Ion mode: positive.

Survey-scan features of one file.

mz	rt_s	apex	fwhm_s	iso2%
272.183	161	9.9e3	2	-
373.182	161	9.4e3	2	-
833.890	161	8.1e3	2	-
446.238	161	7.6e3	3	-
413.704	161	6.9e3	2	-
825.908	161	5.3e3	2	-
486.269	161	4.8e3	2	-
531.611	161	4.7e3	2	-
625.003	161	4.5e3	2	-
538.618	161	4.0e3	2	-
545.275	161	4.0e3	3	-
852.867	161	3.8e3	2	-
486.596	161	3.7e3	2	-
215.125	161	9.6e3	3	-
413.455	161	8.1e3	2	-
538.277	161	8.0e3	2	-
550.941	161	7.4e3	2	-
578.317	161	7.3e3	2	-
512.605	161	5.8e3	2	-
728.894	161	4.7e3	2	-
541.282	162	1.9e4	2	-
147.091	162	1.5e4	4	-
246.170	162	1.4e4	2	-
575.299	162	9.4e3	2	-
450.507	162	5.2e3	3	-
506.620	162	4.6e3	3	-
617.366	162	3.9e3	2	-
373.845	162	3.6e3	2	-
437.864	162	2.3e4	2	-
328.652	162	8.8e3	2	-
328.900	162	6.9e3	3	-
330.200	162	5.9e3	2	-
506.961	162	4.1e3	2	-
407.185	162	4.0e3	2	-
302.929	162	3.8e3	5	-
318.198	162	7.2e3	2	-
346.197	162	4.8e3	2	-
273.951	163	6.8e3	8	-
118.122	163	6.8e3	19	-
404.225	163	9.0e3	2	-
546.291	163	7.2e3	2	-
257.979	163	5.6e3	4	-
236.995	163	5.4e3	2	-
508.935	163	4.4e3	2	-
516.307	163	1.5e4	2	-
573.301	163	8.0e3	3	-
457.789	163	6.0e3	1	-
511.761	163	4.2e3	2	-
535.278	163	3.7e3	1	-
417.233	163	3.6e3	2	-
578.801	164	6.8e3	2	-
506.268	164	5.1e3	3	-
428.183	164	4.4e3	3	-
364.183	164	3.6e3	3	-
407.525	164	1.9e4	1	-
622.795	164	1.3e4	2	-
201.123	164	9.0e3	2	-
491.934	164	7.4e3	3	-
450.279	164	6.2e3	2	-
610.783	164	6.2e3	2	-
388.873	164	4.0e3	2	-
517.267	164	3.7e3	3	-
413.886	164	1.9e4	2	-
414.214	164	1.3e4	2	-
460.213	164	1.2e4	2	-
386.168	164	7.8e3	2	-
620.323	164	7.8e3	2	-
490.779	164	7.3e3	2	-
548.291	164	6.1e3	2	-
426.530	164	4.5e3	2	-
670.842	165	1.6e4	2	-
345.413	165	6.0e3	2	-
218.151	165	7.3e3	10	-
538.780	165	5.1e3	3	-
538.536	165	4.1e3	2	-
405.164	165	3.6e3	3	-
300.197	165	1.3e4	2	-
415.252	165	1.2e4	2	-
360.235	165	8.4e3	2	-
600.385	165	8.3e3	3	-
118.064	165	6.4e3	3	-
465.250	165	6.1e3	2	-
263.138	165	5.2e3	3	-
343.537	166	2.4e4	2	-
525.864	166	1.2e4	3	-
526.071	166	9.4e3	2	-
514.804	166	8.9e3	2	-
596.980	166	4.3e3	3	-
516.938	166	4.1e3	2	-
343.129	166	1.5e4	2	-
326.169	166	1.4e4	2	-
526.065	166	1.1e4	3	-
525.667	166	9.5e3	2	-
526.266	166	7.9e3	2	-
657.333	166	6.5e3	2	-
536.794	166	4.6e3	2	-
403.257	166	4.4e3	2	-
657.578	166	3.8e3	2	-
356.683	166	8.6e3	2	-
425.711	166	7.2e3	2	-
388.226	166	7.1e3	1	20
815.421	166	6.3e3	2	-
507.936	166	5.2e3	2	-
403.252	166	4.6e3	3	-
427.189	166	4.4e3	1	-
831.392	166	4.1e3	2	-
381.208	166	3.8e3	2	-
544.628	167	1.8e4	2	-
408.211	167	1.4e4	2	-
446.261	167	1.3e4	2	-
397.587	167	9.6e3	1	-
359.656	167	6.3e3	2	-
816.438	167	5.9e3	2	-
215.089	167	5.5e3	3	-
502.265	167	4.2e3	2	-
376.143	167	3.7e3	2	-
455.578	167	1.3e4	2	-
106.085	167	7.0e3	2	-
682.851	167	4.4e3	2	-
674.871	167	3.8e3	2	-
239.966	167	8.3e3	18	-
657.837	167	7.1e3	2	-
236.999	167	5.5e3	4	-
451.212	167	4.0e3	2	-
462.255	168	7.2e3	3	-
342.142	168	5.4e3	3	-
590.036	168	3.9e3	2	-
330.041	168	1.9e4	2	-
575.314	168	9.6e3	2	-
447.595	168	7.4e3	2	-
274.077	168	6.5e3	2	-
422.734	168	6.0e3	2	-
167.549	168	5.5e3	67	-
218.974	168	5.0e3	13	-
448.262	168	4.7e3	3	-
670.896	168	4.2e3	2	-
589.779	168	3.6e3	2	-
292.085	168	2.2e4	2	-
316.062	168	9.0e3	3	-
176.069	168	7.8e3	2	-
236.995	168	5.7e3	3	-
190.031	168	3.7e3	2	-
429.479	169	2.5e4	2	-
429.729	169	2.3e4	2	-
469.258	169	2.1e4	2	-
590.954	169	1.8e4	2	-
443.467	169	1.7e4	2	-
866.948	169	1.2e4	2	-
434.732	169	9.5e3	3	-
585.631	169	7.8e3	2	-
593.313	169	7.3e3	3	-
398.703	169	6.6e3	2	-
548.283	169	6.5e3	3	-
772.416	169	5.3e3	3	-
603.603	169	4.8e3	2	-
598.289	169	4.4e3	2	-
453.204	169	4.0e3	2	-
395.881	169	3.7e3	3	-
443.722	169	1.4e4	2	-
521.781	169	1.3e4	2	-
519.784	169	6.6e3	3	-
513.303	169	6.1e3	3	-
598.614	169	4.3e3	2	-
520.279	169	3.7e3	4	-
300.138	170	1.8e4	2	-
351.232	170	9.2e3	2	-
126.989	170	5.8e3	16	-
498.941	170	2.2e4	2	-
481.259	170	2.2e4	2	-
747.906	170	1.0e4	2	-
583.309	170	5.2e3	2	-
310.174	170	4.6e3	2	-
384.197	170	3.6e3	2	-
585.809	170	6.0e3	2	-
472.282	170	5.8e3	3	-
511.600	170	5.7e3	3	-
459.275	170	5.7e3	2	-
451.993	171	9.5e3	2	-
601.986	171	8.5e3	2	-
471.940	171	7.6e3	2	-
431.996	171	5.5e3	3	-
376.899	171	4.3e3	2	-
255.010	171	3.6e3	10	-
564.336	171	3.6e3	3	-
307.479	171	1.1e4	3	-
451.743	171	9.9e3	3	-
279.092	171	8.8e3	17	-
236.999	171	5.4e3	4	-
376.558	171	5.2e3	2	-
441.269	171	4.4e3	2	-
417.558	171	3.7e3	2	-
340.183	171	1.5e4	2	-
565.603	172	1.7e4	2	-
554.266	172	6.4e3	2	-
432.780	172	1.7e4	2	-
629.849	172	9.5e3	2	-
777.860	172	9.4e3	2	-
383.595	172	5.9e3	2	-
500.188	172	5.4e3	2	-
465.248	172	5.3e3	3	-
383.393	172	4.4e3	2	-
454.239	172	4.3e3	2	-
646.315	172	4.2e3	3	-
470.751	172	4.1e3	2	-
481.220	172	4.0e3	2	-
961.424	172	3.9e3	2	-
333.799	172	3.7e3	2	-
638.311	172	1.9e4	2	-
804.363	172	1.3e4	2	-
322.555	172	1.2e4	2	-
549.232	172	1.2e4	2	-
322.353	172	1.1e4	2	-
937.984	172	1.1e4	2	-
501.604	172	1.1e4	2	-
938.486	172	1.0e4	3	-
632.989	172	8.7e3	2	-
403.440	172	8.7e3	3	-
398.694	172	8.6e3	2	-
442.561	172	8.4e3	2	-
796.378	172	7.5e3	2	-
479.743	172	7.3e3	2	-
823.339	172	6.6e3	2	-
488.726	172	6.1e3	2	-
544.247	172	5.9e3	3	-
464.998	172	5.9e3	2	-
650.957	172	5.6e3	2	-
663.326	172	5.6e3	2	-
645.640	172	5.1e3	2	-
488.476	172	4.8e3	3	-
406.931	172	4.5e3	2	-
487.563	172	4.5e3	2	-
539.779	172	4.3e3	3	-
594.800	172	4.0e3	3	-
475.577	173	1.4e4	3	-
531.257	173	1.0e4	3	-
412.182	173	8.8e3	2	-
398.946	173	8.8e3	2	-
452.274	173	8.0e3	2	-
580.829	173	6.3e3	2	-
416.226	173	6.1e3	2	-
322.754	173	5.6e3	2	-
543.905	173	4.8e3	2	-
815.352	173	4.5e3	2	-
604.661	173	4.4e3	2	-
360.187	173	4.4e3	1	-
406.683	173	4.3e3	2	-
544.567	173	3.5e3	2	-
575.279	173	1.1e4	2	-
724.390	173	7.7e3	2	-
577.301	173	4.6e3	2	-
431.961	173	1.4e4	1	-
431.709	173	1.4e4	2	-
843.431	173	9.7e3	2	-
577.551	173	4.9e3	2	-
387.729	173	3.8e3	2	-
513.598	174	5.3e3	2	-
282.907	174	4.0e3	4	-
409.275	174	6.4e3	2	-
451.269	174	3.7e3	2	-
445.260	174	1.7e4	2	-
445.010	174	1.5e4	2	-
553.327	174	1.5e4	2	-
546.633	174	1.2e4	2	-
356.208	174	4.4e3	2	-
356.409	174	3.8e3	2	-
520.330	175	2.3e4	2	-
525.284	175	1.6e4	2	-
218.151	175	7.9e3	15	-
473.007	175	6.5e3	3	-
273.951	175	6.3e3	11	-
257.975	175	5.8e3	20	-
592.637	175	6.4e3	2	-
472.999	175	6.3e3	3	-
626.825	175	3.6e3	2	-
239.966	175	8.4e3	7	-
583.794	175	7.2e3	3	-
572.811	175	6.9e3	3	-
236.999	175	5.8e3	2	-
408.741	175	4.5e3	3	-
627.674	176	1.8e4	2	-
471.760	176	1.2e4	2	-
532.623	176	9.5e3	3	-
480.745	176	6.5e3	2	-
331.649	176	6.1e3	2	-
394.860	176	4.7e3	3	-
304.211	176	4.3e3	2	-
480.497	176	6.1e3	1	-
483.759	176	6.0e3	2	-
389.197	176	5.6e3	3	-
604.324	176	4.5e3	3	-
173.929	176	3.7e3	211	-
528.791	176	1.4e4	2	-
532.618	176	1.2e4	2	-
529.284	176	1.1e4	2	-
396.702	176	7.8e3	2	-
634.072	176	6.2e3	2	-
474.290	176	6.0e3	2	-
533.283	176	5.1e3	2	-
633.821	176	4.7e3	2	-
528.604	176	4.6e3	2	-
515.956	176	4.4e3	2	-
343.538	177	9.3e3	2	-
661.317	177	8.4e3	2	-
396.709	177	8.1e3	2	-
396.960	177	7.5e3	3	-
143.117	177	4.1e3	2	-
412.887	177	1.9e4	2	-
621.839	177	1.6e4	2	-
460.859	177	1.6e4	2	-
618.820	177	1.2e4	2	-
629.819	177	7.5e3	2	-
171.110	177	5.8e3	2	-
690.787	177	5.7e3	2	-
434.216	177	5.1e3	3	-
310.169	177	4.4e3	2	-
653.335	177	3.7e3	3	-
672.309	177	2.1e4	3	-
345.900	177	1.2e4	2	-
346.146	177	7.8e3	2	-
442.534	177	5.7e3	1	-
599.274	177	3.9e3	2	-
682.799	177	3.8e3	2	-
499.894	178	4.3e3	2	-
302.204	178	4.2e3	3	-
375.170	178	3.8e3	2	-
375.424	178	3.8e3	1	-
654.565	178	3.6e3	2	-
441.512	178	7.6e3	2	-
129.978	178	4.8e3	50	-
272.933	178	9.9e3	22	-
185.023	178	5.2e3	3	-
244.216	178	5.2e3	2	-
218.974	178	5.1e3	3	-
120.079	178	4.8e3	3	-
588.677	178	3.9e3	2	-
564.358	178	2.0e4	2	-
569.308	178	1.1e4	2	-
480.268	178	5.5e3	2	-
606.842	178	3.6e3	2	-
498.027	179	2.0e4	2	-
621.648	179	8.5e3	2	-
663.350	179	6.3e3	3	-
515.944	179	3.6e3	2	-
468.968	179	1.9e4	2	-
497.772	179	1.8e4	2	-
284.092	179	1.1e4	2	-
687.372	179	7.3e3	2	-
917.951	179	7.1e3	2	-
375.178	179	5.4e3	2	-
236.995	179	5.3e3	4	-
498.522	179	5.2e3	2	-
375.574	179	3.6e3	2	-
468.717	179	1.8e4	2	-
624.613	179	1.1e4	2	-
405.528	179	9.6e3	2	-
523.930	179	6.7e3	3	-
441.289	179	6.7e3	2	-
375.376	179	6.2e3	2	-
236.999	179	6.1e3	3	-
578.286	179	4.3e3	4	-
374.226	179	4.3e3	3	-
303.066	179	3.8e3	2	-
918.449	179	3.7e3	2	-
312.051	180	5.9e3	9	-
664.996	180	4.3e3	3	-
524.783	180	2.5e4	2	-
237.206	180	1.6e4	2	-
473.405	180	6.0e3	2	-
362.842	180	5.3e3	3	-
539.958	181	5.2e3	2	-
316.051	181	2.1e4	2	-
198.939	181	2.1e4	1	-
188.918	181	1.6e4	1	-
318.874	181	1.5e4	2	-
231.907	181	1.2e4	26	-
273.954	181	9.5e3	4	-
120.078	181	9.5e3	1	-
259.989	181	7.1e3	1	-
100.110	181	6.8e3	2	-
280.091	181	6.4e3	2	-
168.026	181	4.8e3	5	-
216.949	181	4.8e3	102	-
200.936	181	3.7e3	2	-
482.217	181	8.7e3	2	-
361.915	181	5.4e3	2	-
167.549	181	5.3e3	15	-
588.911	181	4.4e3	2	-
241.976	181	3.5e3	9	-
282.903	181	3.5e3	5	-
472.768	182	7.0e3	3	-
783.853	182	5.9e3	2	-
443.009	182	3.9e3	2	-
830.417	182	1.8e4	2	-
255.942	182	1.6e4	37	-
425.454	182	1.3e4	2	-
594.820	182	4.9e3	2	-
849.388	182	4.1e3	2	-
561.274	182	3.5e3	2	-
425.202	182	1.6e4	2	-
566.598	182	1.5e4	2	-
